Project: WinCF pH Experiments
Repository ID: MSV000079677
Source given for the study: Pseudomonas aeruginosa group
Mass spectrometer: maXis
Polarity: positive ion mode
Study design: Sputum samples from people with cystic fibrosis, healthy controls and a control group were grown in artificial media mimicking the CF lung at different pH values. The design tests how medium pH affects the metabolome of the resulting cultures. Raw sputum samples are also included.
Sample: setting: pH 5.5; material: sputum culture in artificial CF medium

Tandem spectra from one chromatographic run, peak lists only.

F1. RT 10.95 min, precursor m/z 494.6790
494.6815	100
478.6783	6
293.2387	3
491.4543	3
472.6747	3
291.3605	3
112.1472	3
404.3659	3
468.3536	3
492.1622	3

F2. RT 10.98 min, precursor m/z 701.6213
184.1288	100
701.6253	56
685.6496	22
686.6443	17
163.1597	16
395.2899	13
472.4494	12
131.1228	11
166.1475	11
167.1469	11

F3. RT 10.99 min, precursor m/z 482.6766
482.6772	100
464.6607	19
465.6647	7
480.6962	4
464.7119	4
475.7840	4
466.6732	4
407.8522	3
394.0153	3
466.1927	3

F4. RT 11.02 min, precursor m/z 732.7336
184.1295	100
687.6523	66
688.6595	55
663.6575	23
686.6484	21
551.5014	19
607.5903	18
689.6656	16
110.9780	15
608.5800	14

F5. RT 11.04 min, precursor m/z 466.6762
466.6759	100
464.6586	3
143.1448	1
452.3875	1
124.1252	1
294.1620	1
408.3334	1
410.9893	1
409.3826	1
451.3775	1

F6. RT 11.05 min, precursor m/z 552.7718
492.6975	100
311.3867	87
550.7753	49
510.7094	46
464.6639	45
552.7728	43
283.3467	41
482.6675	36
532.7093	34
535.7167	25

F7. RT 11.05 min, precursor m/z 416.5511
296.2183	100
165.1609	71
333.3846	71
402.1780	71
369.3308	69
293.3306	68
281.2573	62
145.1450	57
337.4151	57
151.1556	56

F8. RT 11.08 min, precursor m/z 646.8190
646.8226	100
124.1260	71
632.8191	62
482.6741	60
110.1074	48
155.1452	45
295.2934	45
105.0679	43
159.1476	43
644.7708	43

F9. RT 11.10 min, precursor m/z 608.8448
608.8453	100
521.7312	55
606.8276	51
254.3212	51
522.7372	50
588.7715	50
605.7651	47
240.1770	43
510.7113	41
552.7171	40

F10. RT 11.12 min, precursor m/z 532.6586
532.6597	100
529.6705	34
517.5820	16
125.0973	16
150.1248	15
459.2360	15
424.1551	15
263.2531	14
513.5691	14
121.0898	14

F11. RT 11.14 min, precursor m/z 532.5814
532.5853	100
529.5883	28
530.5565	19
330.3383	17
119.0990	16
530.6514	15
125.1017	15
240.2572	15
252.2886	15
491.4798	15

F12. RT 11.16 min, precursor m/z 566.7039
284.3331	100
254.3183	48
282.3229	45
285.3362	30
268.3317	27
564.6152	25
566.7033	25
520.6565	24
265.3126	22
256.2996	22

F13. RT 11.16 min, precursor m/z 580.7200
254.3206	100
282.3539	82
268.3379	34
256.2995	26
284.3396	26
520.6616	21
578.7398	17
282.3149	16
310.3469	16
521.6584	16

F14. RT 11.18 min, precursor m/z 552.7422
311.3705	100
552.7440	87
550.7270	84
492.6734	82
532.6740	51
510.6847	40
520.7091	38
534.6931	33
536.7158	30
283.3304	30

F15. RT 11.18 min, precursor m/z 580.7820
492.6736	100
520.7148	87
578.7999	53
493.6798	48
539.7237	48
510.6852	35
521.7184	33
283.2556	33
165.2003	33
506.6574	30

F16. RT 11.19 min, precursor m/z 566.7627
566.7603	100
280.3322	58
510.6883	54
262.3186	51
297.3491	49
195.1702	48
492.6714	45
521.7147	44
564.6656	43
506.6964	42

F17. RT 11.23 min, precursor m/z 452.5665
436.5336	100
226.2755	91
254.3119	86
230.2703	57
286.3419	42
255.3084	39
258.3028	39
202.2385	36
198.2412	32
310.3781	26

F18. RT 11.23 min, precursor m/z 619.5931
619.5906	100
264.2918	51
362.3404	38
364.3428	38
313.3003	22
363.3459	22
342.3429	21
538.6516	20
372.1623	20
454.5409	20

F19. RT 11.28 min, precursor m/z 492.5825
492.5846	100
490.5695	51
254.3012	48
282.3363	34
490.5266	22
240.2851	20
256.2779	20
271.3393	18
242.2636	18
478.5701	15

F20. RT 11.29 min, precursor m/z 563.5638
282.3344	100
284.3135	93
510.5962	24
324.3452	23
478.5588	23
521.6164	21
268.3166	20
563.5615	20
270.3297	19
254.3050	17

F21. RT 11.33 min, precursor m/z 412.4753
412.4739	100
259.2417	14
376.4336	13
146.1452	13
172.2221	13
172.1282	13
158.2018	12
229.2481	11
295.1666	11
174.1372	10

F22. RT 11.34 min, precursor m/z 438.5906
200.2552	100
186.2372	73
436.9799	43
166.1809	39
281.7182	37
333.2939	37
121.0235	37
225.1988	35
94.8764	31
95.0798	31

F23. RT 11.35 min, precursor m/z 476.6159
110.1369	100
115.1094	86
473.7412	84
428.4854	82
222.2490	81
431.4081	79
215.1840	78
274.0660	78
150.0300	74
110.1015	73

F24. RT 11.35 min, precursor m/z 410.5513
158.1974	100
251.2372	81
295.3127	77
109.1315	74
121.1417	74
245.2234	68
291.2374	65
276.2855	62
215.1111	61
164.1243	58

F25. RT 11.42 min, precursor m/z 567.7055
282.3549	100
284.3333	38
254.3196	27
264.3080	23
567.7048	21
285.3350	15
520.6535	15
312.3692	12
564.6109	11
511.6986	10

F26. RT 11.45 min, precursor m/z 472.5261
472.5240	100
191.1040	13
328.3431	12
470.5267	10
194.0390	10
224.2124	10
150.1146	9
208.1256	9
228.2128	9
282.2964	9

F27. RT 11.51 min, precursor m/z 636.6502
264.3076	100
252.3066	38
634.6869	36
601.6103	33
337.3228	27
282.3207	23
265.3069	20
634.8168	19
602.6107	16
268.3378	15

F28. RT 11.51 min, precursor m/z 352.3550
352.3557	100
135.1394	22
156.1663	17
279.1310	17
149.1543	14
313.2159	14
149.1349	13
217.1428	13
184.0960	12
181.1049	12

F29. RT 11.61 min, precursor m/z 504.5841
504.5823	100
166.1215	20
284.3320	14
485.5723	14
502.5994	14
501.5046	14
262.2858	13
139.1093	13
449.2578	13
379.4011	12

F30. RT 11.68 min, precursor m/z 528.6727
528.6702	100
525.7031	97
526.7065	64
526.6624	18
507.6854	17
508.6895	12
310.1609	12
493.6861	11
440.3234	11
133.1293	11
